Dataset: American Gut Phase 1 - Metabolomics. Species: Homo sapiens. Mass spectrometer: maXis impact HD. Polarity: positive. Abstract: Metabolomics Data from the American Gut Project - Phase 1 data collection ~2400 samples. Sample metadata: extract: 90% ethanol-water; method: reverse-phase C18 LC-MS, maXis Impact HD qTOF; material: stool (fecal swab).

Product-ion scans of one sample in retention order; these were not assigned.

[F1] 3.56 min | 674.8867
674.880;92 672.916;10 672.414;13 667.878;8 667.380;36 666.877;78 666.376;100 664.902;14 664.401;23 663.899;37 655.886;11 655.385;21 622.346;5 569.315;8 525.286;14 481.263;19 459.253;5 437.235;13 393.210;12 349.182;17 341.153;9 331.175;6 327.198;6 305.157;9 287.148;6 283.171;7 277.097;5 261.130;10 243.124;5 221.139;9 189.042;6 177.111;30 155.068;6 133.084;69 89.058;70 87.042;14

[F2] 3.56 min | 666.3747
666.372;97 664.392;20 663.902;31 656.388;15 655.882;22 655.387;39 644.365;7 613.342;6 569.315;10 525.285;19 481.265;30 437.233;37 419.226;8 415.238;8 393.208;22 375.203;10 349.185;21 331.175;11 327.206;9 305.155;25 287.151;12 283.173;14 261.130;17 243.119;6 239.147;14 221.137;11 217.103;8 199.094;8 177.112;45 175.096;6 155.070;11 151.093;7 134.088;6 133.085;92 89.059;100 87.043;18

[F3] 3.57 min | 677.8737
677.867;100 675.885;11 675.380;23 674.874;36 674.359;30 667.878;3 667.379;16 666.874;35 666.374;38 569.313;3 526.290;3 525.290;5 481.260;8 437.234;10 419.226;2 393.209;5 375.205;3 349.182;6 341.146;5 331.175;4 305.158;7 283.174;4 261.130;3 239.149;3 233.070;3 221.138;5 217.104;2 199.094;2 189.043;3 177.110;11 175.093;3 134.089;2 133.085;22 111.042;3 89.058;26 87.042;3

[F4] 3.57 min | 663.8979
663.898;40 662.342;8 661.337;5 656.384;9 655.886;39 655.384;41 644.367;5 613.344;6 569.314;7 525.291;16 482.274;8 481.265;21 437.233;24 419.232;6 393.211;12 375.196;5 349.182;14 342.150;15 341.144;17 331.179;8 327.200;10 305.154;9 287.146;9 283.174;6 261.129;9 243.120;9 239.143;7 221.138;14 217.104;7 177.111;35 134.088;7 133.085;100 131.069;7 95.046;6 89.058;68 87.043;23

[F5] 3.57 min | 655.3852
653.362;18 652.859;27 652.345;22 645.365;11 644.862;24 644.364;41 633.372;9 507.278;6 481.260;9 459.282;8 437.240;8 419.230;13 415.252;7 393.211;8 375.201;10 371.227;17 341.146;34 331.175;10 327.201;15 319.167;11 303.131;7 287.148;15 283.174;22 265.162;8 243.121;10 239.146;19 221.137;13 195.120;11 177.111;64 155.069;8 134.088;7 133.085;100 113.060;7 111.043;7 89.058;95 87.043;20

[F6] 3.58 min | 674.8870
674.878;77 672.407;16 667.379;23 666.878;61 666.375;100 665.397;7 664.896;12 664.399;20 663.896;23 655.886;10 655.386;16 569.317;7 525.286;16 482.265;6 481.262;18 437.237;15 419.229;8 393.207;17 349.180;11 341.147;13 331.172;7 327.199;8 305.156;13 287.149;11 283.175;10 261.132;9 239.149;11 221.138;12 199.094;6 195.122;7 177.111;52 134.088;7 133.085;80 95.048;7 89.058;88 87.044;19

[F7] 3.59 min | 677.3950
675.891;13 675.387;27 674.881;40 674.358;35 667.380;13 666.876;28 666.377;52 655.386;5 569.316;5 525.288;5 481.260;7 463.253;6 459.280;6 437.236;12 415.250;6 375.202;13 371.227;10 331.174;7 327.204;10 305.156;5 287.148;7 283.175;11 265.161;5 261.130;5 243.123;7 239.147;15 221.137;12 195.121;6 177.110;45 175.093;5 134.089;6 133.085;100 131.070;6 113.058;5 89.058;70 87.043;14

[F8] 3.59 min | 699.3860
699.380;100 697.395;19 696.889;36 696.372;28 689.891;3 689.389;11 688.890;27 688.388;33 666.368;2 570.311;2 569.313;3 525.287;3 481.263;6 438.242;2 437.235;7 393.210;6 375.201;2 371.227;3 349.184;5 331.174;2 305.154;3 287.147;2 283.175;3 277.095;2 261.131;3 239.149;2 233.070;3 221.137;3 189.043;2 177.110;14 134.086;2 133.084;21 131.069;2 130.083;3 89.058;17 87.042;3

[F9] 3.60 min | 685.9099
685.908;52 682.848;6 678.914;5 678.395;9 677.901;21 677.397;31 666.868;5 569.306;9 526.298;5 525.286;11 481.266;24 437.238;22 415.257;6 393.206;10 375.202;6 349.185;10 331.169;7 327.203;8 305.154;14 287.145;11 283.170;7 261.132;11 243.121;7 239.147;9 221.137;11 217.104;5 177.111;36 173.076;6 155.067;5 134.090;6 133.085;100 131.067;6 111.041;6 95.050;5 89.058;62 87.044;18

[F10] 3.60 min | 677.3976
675.881;7 675.385;19 674.878;24 674.359;21 667.376;11 666.877;16 666.375;31 655.384;6 633.363;5 514.301;5 503.302;8 481.266;7 463.254;6 459.278;8 419.224;8 415.253;10 393.209;7 375.197;8 371.225;10 331.170;6 327.199;14 294.164;5 287.149;11 283.174;14 243.121;8 239.147;12 221.136;12 219.122;7 199.097;5 195.122;8 177.111;50 175.095;6 134.087;10 133.084;100 89.058;69 87.043;15

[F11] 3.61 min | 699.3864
699.380;100 697.392;16 696.891;31 696.370;21 690.394;2 689.392;9 688.890;20 688.388;30 569.315;3 525.286;5 481.262;8 463.249;2 437.236;5 419.222;2 393.210;6 375.199;3 371.223;2 349.181;5 331.176;2 327.200;3 305.158;3 287.146;2 283.173;2 265.162;2 261.131;3 243.120;2 239.146;3 221.135;3 177.111;13 175.097;3 155.068;2 134.089;2 133.085;23 130.083;3 89.058;21 87.043;6

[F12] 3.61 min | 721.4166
719.915;36 719.407;73 718.908;100 718.385;75 711.909;12 711.404;25 710.903;53 710.400;77 569.311;10 560.343;7 542.333;8 525.284;10 481.259;17 459.280;7 437.232;12 393.206;11 349.180;7 331.171;8 327.203;11 305.158;10 287.147;7 283.174;11 277.092;8 265.161;8 261.130;10 239.147;9 221.135;9 177.110;32 144.101;36 133.085;78 131.069;8 130.084;21 127.074;13 89.058;57 87.042;7 83.048;8

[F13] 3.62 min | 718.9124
718.906;100 716.938;16 716.435;27 711.912;7 711.402;26 710.904;55 710.402;75 708.922;10 708.423;24 707.925;31 699.909;8 699.408;12 569.314;15 560.344;7 525.287;18 507.279;7 481.260;19 437.237;19 393.209;22 375.200;8 349.182;13 331.175;8 327.200;7 305.156;7 243.119;11 233.069;10 221.135;8 177.110;35 158.116;7 144.100;35 133.085;72 131.070;7 127.073;10 102.090;8 89.058;80 87.042;14

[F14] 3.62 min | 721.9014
721.894;100 719.915;15 719.413;35 718.899;42 718.384;29 711.905;6 711.400;16 710.903;31 710.403;28 702.398;3 613.338;3 569.314;6 526.294;5 525.287;11 481.264;11 437.237;11 419.227;3 393.209;6 349.181;4 331.174;3 305.157;6 287.146;3 283.172;4 261.128;3 243.120;3 233.068;5 221.137;4 177.111;14 158.118;3 155.068;3 144.101;14 133.084;26 113.059;3 89.058;31 87.043;5 83.048;4

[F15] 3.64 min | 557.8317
557.826;61 555.854;13 555.351;18 549.820;41 549.318;64 547.345;19 546.840;28 538.325;16 505.292;12 353.215;7 276.155;10 274.180;7 255.147;6 254.142;16 243.149;10 232.129;22 221.136;26 210.116;17 188.101;17 177.110;42 166.086;16 144.098;26 144.075;12 134.086;8 133.085;100 131.069;7 102.089;6 89.058;64 87.043;15

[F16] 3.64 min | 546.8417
546.845;8 545.286;84 545.214;5 538.828;6 538.331;8 529.304;4 516.281;5 353.218;4 349.183;5 309.189;5 265.160;13 262.142;5 254.142;5 243.151;8 232.127;9 230.157;7 222.141;5 221.138;40 219.119;4 210.114;12 199.123;24 188.101;18 177.111;50 175.095;9 166.088;18 155.098;14 144.101;24 144.075;13 134.087;4 133.084;100 124.083;11 103.036;6 102.068;8 89.059;89 87.042;12 80.054;7

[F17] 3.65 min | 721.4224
719.916;27 719.420;67 718.909;85 718.438;41 718.384;45 711.910;10 711.406;18 710.904;42 710.403;64 561.346;12 560.342;28 542.332;13 481.260;10 437.236;9 419.226;11 415.251;10 375.199;9 371.228;14 331.174;9 327.201;12 283.173;18 265.162;9 239.146;10 221.136;16 195.121;11 177.111;54 158.116;12 145.103;8 144.101;95 134.087;9 133.084;100 127.075;10 102.090;14 89.058;91 87.043;17 83.048;14

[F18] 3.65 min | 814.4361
814.441;3 657.345;12 656.341;32 654.324;9 640.338;4 639.337;18 638.331;50 622.328;3 621.326;23 620.319;65 618.298;3 603.314;9 602.307;27 562.281;10 544.266;5 347.222;4 289.177;5 256.094;25 239.087;9 238.083;100 233.152;4 123.078;10 116.107;5 98.095;7

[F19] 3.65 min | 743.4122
743.408;100 741.426;27 740.923;44 740.398;22 733.923;4 733.420;9 732.919;20 732.416;31 657.370;2 613.343;2 569.316;6 525.289;8 507.280;2 482.264;3 481.261;8 463.254;2 438.242;2 437.234;5 393.210;5 349.181;5 331.175;2 305.156;3 287.148;2 283.171;3 261.127;2 239.147;2 233.068;2 221.138;3 177.111;9 158.116;5 155.067;2 133.084;19 117.089;2 89.058;16 87.043;3 83.049;2

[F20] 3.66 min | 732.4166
732.418;20 730.440;10 729.936;19 721.930;7 721.426;7 718.437;30 575.359;3 574.358;9 569.318;4 560.342;12 556.349;7 525.287;7 481.262;5 437.235;6 393.207;6 349.181;5 305.160;4 302.196;9 261.129;4 239.144;3 221.136;4 177.110;18 175.095;3 158.116;29 145.104;4 144.101;100 134.087;4 133.084;33 127.073;6 116.106;7 115.074;10 102.090;36 89.058;29 87.043;10 84.079;4 83.048;10

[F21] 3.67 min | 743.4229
741.430;70 740.923;100 740.395;47 733.928;9 733.420;25 732.916;43 732.415;63 613.345;6 569.312;9 526.291;7 525.286;16 481.267;18 463.256;9 437.233;19 419.225;7 393.210;12 375.198;9 371.227;8 349.181;10 331.174;6 327.204;10 305.155;8 287.150;6 283.174;12 261.130;6 239.150;6 221.135;14 199.093;6 177.111;42 175.092;8 158.117;15 155.067;6 133.084;89 131.069;7 89.059;72 87.042;13

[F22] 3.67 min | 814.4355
810.956;6 810.448;12 657.342;14 656.342;29 654.318;7 639.330;19 638.329;48 622.326;3 621.322;19 620.319;73 603.306;6 602.312;31 562.279;7 544.269;6 347.224;5 289.175;5 256.092;20 239.087;10 238.082;100 158.113;3 140.106;4 137.094;4 123.078;5 98.094;6

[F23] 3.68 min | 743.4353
741.926;26 741.427;50 740.921;63 740.400;24 733.416;18 732.919;36 732.416;40 721.421;6 569.312;9 525.286;8 481.261;8 463.255;7 437.235;10 415.255;9 393.204;6 375.201;5 371.227;9 349.183;5 331.172;6 327.200;12 305.156;8 287.149;8 283.173;13 265.160;9 239.146;13 221.139;13 195.122;5 178.115;6 177.111;46 175.096;6 158.116;11 155.068;6 134.089;5 133.084;100 89.058;74 87.042;12

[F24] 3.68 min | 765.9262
765.922;100 763.944;17 763.441;41 762.936;40 762.411;26 755.936;4 755.432;11 754.932;22 754.431;25 657.369;3 613.343;6 569.314;9 525.289;12 482.268;4 481.260;10 437.236;11 419.224;3 415.250;3 393.208;11 375.201;2 349.180;6 331.176;4 305.159;5 283.176;4 277.096;3 261.133;4 239.150;3 233.068;5 177.111;16 158.119;6 155.070;2 133.084;38 131.068;5 89.058;28 87.042;5 83.048;3

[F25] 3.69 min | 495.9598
481.264;4 463.252;4 460.286;4 459.278;4 415.255;9 371.222;5 327.199;6 287.147;3 283.174;7 272.153;4 265.162;4 243.121;6 239.149;6 223.777;3 221.135;9 219.122;5 195.119;5 181.086;3 178.116;3 177.111;26 175.096;6 155.100;4 137.056;6 134.088;4 133.084;75 131.067;6 113.059;4 111.042;7 99.043;6 90.061;4 89.059;100 87.043;21 80.053;5

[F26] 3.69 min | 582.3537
580.348;9 579.846;10 579.311;6 575.843;7 572.339;4 571.828;7 571.332;8 560.296;3 441.271;3 353.217;5 298.170;4 283.171;4 265.163;16 243.150;22 232.129;3 221.137;38 210.116;9 199.125;33 188.103;5 178.113;4 177.111;74 175.097;3 166.091;6 161.117;3 155.098;21 146.094;5 144.077;5 134.086;6 133.085;100 131.068;7 124.079;11 117.090;4 102.067;14 89.058;90 87.042;12 80.054;14

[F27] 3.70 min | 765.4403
763.440;63 762.936;100 762.410;35 755.926;6 755.432;23 754.931;35 754.428;45 614.343;5 613.346;6 569.311;10 526.294;6 525.290;14 507.280;5 481.265;14 463.246;6 459.277;6 437.234;11 393.210;14 375.197;8 371.227;5 349.183;9 327.198;8 305.149;5 287.147;7 283.171;7 243.120;5 239.148;9 221.137;15 177.111;37 175.096;6 158.116;9 134.089;7 133.085;82 131.069;5 89.059;90 87.042;17

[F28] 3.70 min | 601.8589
601.859;100 600.312;9 599.879;20 599.379;23 599.232;4 594.346;19 593.847;27 593.347;42 591.870;5 591.371;23 590.868;24 582.355;7 320.184;5 298.167;6 295.691;5 276.155;15 265.163;5 254.141;12 232.131;10 221.137;11 210.115;14 188.099;6 177.109;29 166.087;4 144.075;18 134.089;4 133.084;54 89.058;52

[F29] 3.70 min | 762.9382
762.937;77 760.969;19 760.460;20 755.430;16 754.925;20 754.428;34 752.960;9 752.450;16 751.948;20 595.327;7 569.312;15 525.286;16 481.260;12 459.279;8 419.228;8 393.206;9 371.228;8 349.182;6 327.201;15 305.154;6 287.148;8 283.176;6 243.119;8 239.147;9 221.136;13 177.110;35 175.096;8 158.117;8 155.068;11 137.061;7 134.090;10 133.085;100 131.069;7 95.048;6 89.059;75 87.043;13

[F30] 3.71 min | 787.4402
787.435;100 785.453;41 784.947;50 784.426;20 783.983;3 783.479;4 777.941;3 777.441;8 776.943;23 776.445;22 775.465;2 774.969;3 657.373;4 613.339;4 569.319;5 526.286;3 525.285;6 507.275;3 482.266;3 481.260;7 437.238;6 415.255;2 393.209;6 375.200;3 349.182;5 327.202;3 283.174;3 261.128;4 221.137;4 177.112;9 175.094;3 137.059;3 134.087;4 133.084;27 89.058;27 87.043;3
